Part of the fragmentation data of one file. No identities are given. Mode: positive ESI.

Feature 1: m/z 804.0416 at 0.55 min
strong (>30%): 204.086
medium (5-30%): 71.566 92.461 92.625 133.634 186.075 636.796
weak (<5%): 91.152

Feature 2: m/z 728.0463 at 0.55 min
strong (>30%): 426.992
medium (5-30%): 61.007 138.135 166.914 192.111 205.810 431.947

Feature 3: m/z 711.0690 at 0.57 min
strong (>30%): 283.050 285.045 287.044 336.051 338.048
medium (5-30%): 56.059 61.909 115.149 228.917 235.263

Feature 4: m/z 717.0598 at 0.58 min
strong (>30%): 51.974 113.998 115.869 157.858 161.128 287.043

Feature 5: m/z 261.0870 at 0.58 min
strong (>30%): 80.948 82.945 164.930 220.019 261.087
medium (5-30%): 62.982 104.992 105.110 140.903 142.948 200.859 202.008 222.888 224.886

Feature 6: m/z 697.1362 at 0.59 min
strong (>30%): 64.520 66.691 73.731 79.601 84.155 117.782 119.045 148.652 239.000

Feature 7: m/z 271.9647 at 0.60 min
strong (>30%): 214.006 271.964
medium (5-30%): 154.047
weak (<5%): 80.947 134.019 135.977 136.048 154.058 160.034

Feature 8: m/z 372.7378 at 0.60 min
strong (>30%): 177.024
medium (5-30%): 51.015 79.011 80.948 87.934 93.918 124.020 134.019 196.866 198.861 266.072 271.964 273.960

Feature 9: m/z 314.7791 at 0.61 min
strong (>30%): 120.003 134.019 135.002 160.034
medium (5-30%): 59.913 61.901 80.948 118.086 135.977 140.069 149.993 150.841 184.940 294.824

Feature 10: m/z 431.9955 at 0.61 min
strong (>30%): 160.034 374.035
medium (5-30%): 90.976 158.963 159.967 169.985 226.950 227.954 258.109 296.010 296.064
weak (<5%): 104.106 120.002 280.090

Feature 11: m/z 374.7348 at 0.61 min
strong (>30%): 112.895 253.130
medium (5-30%): 63.078 69.029 96.921 101.050 118.899 144.981 169.985 176.041 191.039 203.159 260.845 331.108

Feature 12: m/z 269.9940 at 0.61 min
strong (>30%): 134.018

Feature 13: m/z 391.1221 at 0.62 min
strong (>30%): 280.091
medium (5-30%): 104.107 112.896 149.023 198.975 221.018 281.993
weak (<5%): 120.003 167.033 214.006 265.705 302.073 391.123

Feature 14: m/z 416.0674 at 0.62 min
strong (>30%): 280.091
medium (5-30%): 104.107 221.017
weak (<5%): 50.014 67.056 128.023 160.031 255.269 280.060 297.809

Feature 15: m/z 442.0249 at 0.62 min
strong (>30%): 374.035
weak (<5%): 169.986 305.959 396.016

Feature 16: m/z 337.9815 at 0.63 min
strong (>30%): 134.018
medium (5-30%): 164.930 180.903 201.933 202.006 269.992
weak (<5%): 52.989 90.861 95.073 184.070

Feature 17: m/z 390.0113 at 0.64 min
strong (>30%): 390.009
weak (<5%): 61.557 62.598 65.203 69.763 72.533 74.101 78.210 97.299 133.602 158.252 336.419

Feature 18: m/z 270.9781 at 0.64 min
strong (>30%): 135.002
medium (5-30%): 90.976 164.930 180.904 203.052 212.850 225.034 227.084 229.980
weak (<5%): 140.068 152.070 160.035 202.884 224.885

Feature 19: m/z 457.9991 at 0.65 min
strong (>30%): 374.038 390.012
medium (5-30%): 55.310 76.762 78.485 86.858 91.294 123.518 195.601 314.732 319.457

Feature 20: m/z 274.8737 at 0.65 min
strong (>30%): 122.924
medium (5-30%): 177.024 180.904 207.014
weak (<5%): 82.081 96.921 173.881 190.912 202.073 229.040

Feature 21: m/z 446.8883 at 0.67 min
strong (>30%): 79.888 88.077 108.951 145.074 192.156 242.925 354.171

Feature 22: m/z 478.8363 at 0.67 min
strong (>30%): 122.924 155.180 171.082 252.195 258.900 307.681

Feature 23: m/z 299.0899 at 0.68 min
strong (>30%): 56.578 61.441 63.713 96.385 101.483 110.690 114.400 118.853 123.663 135.715 299.088

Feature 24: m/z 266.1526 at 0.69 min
strong (>30%): 115.075 122.071 206.053 266.149
medium (5-30%): 209.249 229.011

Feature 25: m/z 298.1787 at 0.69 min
strong (>30%): 104.107 105.920 116.070 158.921 229.980 238.991 239.113 298.181

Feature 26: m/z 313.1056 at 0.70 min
strong (>30%): 198.875 225.222 313.103
medium (5-30%): 112.122 177.185 180.903 266.772 307.152

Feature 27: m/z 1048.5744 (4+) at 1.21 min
strong (>30%): 395.471 1316.252 1569.654 2759.072

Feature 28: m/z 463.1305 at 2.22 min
strong (>30%): 223.063 299.061 355.070
medium (5-30%): 57.051 100.053 140.866 236.804

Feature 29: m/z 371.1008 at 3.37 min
strong (>30%): 73.047 111.044 268.264 285.012 355.069
medium (5-30%): 136.872

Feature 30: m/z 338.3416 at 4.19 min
strong (>30%): 142.948 338.341
medium (5-30%): 123.869 168.920 257.986 312.734 321.313

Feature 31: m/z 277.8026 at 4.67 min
strong (>30%): 277.801
medium (5-30%): 57.070 77.041 165.035 191.229 214.069 243.283

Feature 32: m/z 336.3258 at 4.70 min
strong (>30%): 109.101 121.039 151.096 217.102 222.161 241.105 243.009 319.298
medium (5-30%): 61.050 84.879

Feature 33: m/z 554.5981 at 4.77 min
strong (>30%): 268.299 554.596
medium (5-30%): 100.946 106.937 287.305 483.420

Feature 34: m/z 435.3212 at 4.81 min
strong (>30%): 54.032 84.101 131.166 137.821 383.699

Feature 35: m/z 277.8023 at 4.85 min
strong (>30%): 269.289 277.802
medium (5-30%): 56.066 57.070 71.085

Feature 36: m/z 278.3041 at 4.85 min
strong (>30%): 56.062 56.086 149.024 166.070

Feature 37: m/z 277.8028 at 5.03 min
strong (>30%): 277.803
medium (5-30%): 71.085 257.108 269.289

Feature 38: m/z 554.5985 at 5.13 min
strong (>30%): 268.299 554.595
medium (5-30%): 67.982 177.096 178.015 278.344 287.304 341.354 361.111 396.409

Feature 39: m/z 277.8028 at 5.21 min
strong (>30%): 212.686 277.801
medium (5-30%): 50.968 60.147 64.543 82.379 91.778 126.334 129.484 233.128

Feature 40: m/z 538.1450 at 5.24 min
strong (>30%): 223.063 299.060
medium (5-30%): 65.110 67.493 91.295 97.270 266.107 307.579

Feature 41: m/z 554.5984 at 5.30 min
strong (>30%): 268.299
medium (5-30%): 287.304 436.390 554.595

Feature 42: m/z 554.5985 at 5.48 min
strong (>30%): 268.299 554.596
medium (5-30%): 65.056 161.860

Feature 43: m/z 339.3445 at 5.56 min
strong (>30%): 142.947 322.319 339.345
medium (5-30%): 85.107 97.102 117.127 239.881 280.197 304.310 329.770

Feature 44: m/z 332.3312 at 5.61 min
strong (>30%): 149.059 332.329
medium (5-30%): 69.932 141.934 255.256 259.191 297.761

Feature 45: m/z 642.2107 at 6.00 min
strong (>30%): 355.069
medium (5-30%): 62.980 297.081 371.102 398.114 400.294 504.013

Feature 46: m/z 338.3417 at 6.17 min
strong (>30%): 142.948
medium (5-30%): 338.340
weak (<5%): 82.045 122.890 167.099

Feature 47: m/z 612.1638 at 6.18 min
strong (>30%): 91.057 215.219 223.064 297.080 299.061 331.714 355.069
medium (5-30%): 56.973 71.012 108.916 167.056

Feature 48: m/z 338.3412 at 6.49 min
strong (>30%): 142.948
medium (5-30%): 63.970 253.136 280.886 315.381 338.341
weak (<5%): 54.981 80.049 84.925 108.086

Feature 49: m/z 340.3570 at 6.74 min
strong (>30%): 340.356
medium (5-30%): 62.073 75.285 97.649 134.926 256.514

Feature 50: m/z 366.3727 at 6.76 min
strong (>30%): 68.983 327.616 366.372
medium (5-30%): 65.439 67.237 128.173 175.253

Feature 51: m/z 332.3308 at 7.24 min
strong (>30%): 149.060 332.330
medium (5-30%): 60.895 70.016 203.129 209.971 213.090 234.124 259.191 301.237
weak (<5%): 56.055

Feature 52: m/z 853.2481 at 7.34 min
strong (>30%): 300.062 301.057 355.068 356.070 357.067 358.067 373.095 374.099 431.086 575.510 576.506
medium (5-30%): 359.030 360.024 430.089

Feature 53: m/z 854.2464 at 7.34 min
strong (>30%): 355.068 356.068 357.066 358.070
medium (5-30%): 60.999 189.888 241.811 361.024 372.097 431.085 457.143

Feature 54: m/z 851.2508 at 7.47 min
strong (>30%): 355.069 356.071 371.101 691.526
medium (5-30%): 91.057 168.998 223.063 331.268 372.104

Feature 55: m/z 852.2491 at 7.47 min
strong (>30%): 299.060 356.067 357.067 359.027 575.501
medium (5-30%): 102.928 188.019 314.086 378.164 413.838 483.077 718.803

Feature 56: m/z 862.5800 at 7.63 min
strong (>30%): 585.523
medium (5-30%): 81.011 85.101 571.302

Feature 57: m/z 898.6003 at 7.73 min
strong (>30%): 381.298
medium (5-30%): 139.919 230.159 231.053 314.339 621.543

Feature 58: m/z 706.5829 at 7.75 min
strong (>30%): 184.073
medium (5-30%): 185.076 186.077
weak (<5%): 184.048 187.080

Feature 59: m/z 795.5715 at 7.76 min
strong (>30%): 184.073
medium (5-30%): 185.076 191.950 205.117 328.759 405.055 450.294 549.274

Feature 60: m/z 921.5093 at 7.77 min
strong (>30%): 666.477 725.554
medium (5-30%): 89.867 99.069 144.917 278.193 305.060 313.795 361.158 398.475 422.983 588.425 839.428 914.764

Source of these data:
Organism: Homo sapiens
Instrument: Thermo Q Exactive Orbitrap
Sample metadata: material: prostate cancer cells; extract: butanol-methanol 1:1; strain: CWR22res; genotype: empty vector control; condition: CWR22res_EV; chromatography: Reversed phase; Acquity CSH C18 (100 x 2.1mm, 1.7um)
Study: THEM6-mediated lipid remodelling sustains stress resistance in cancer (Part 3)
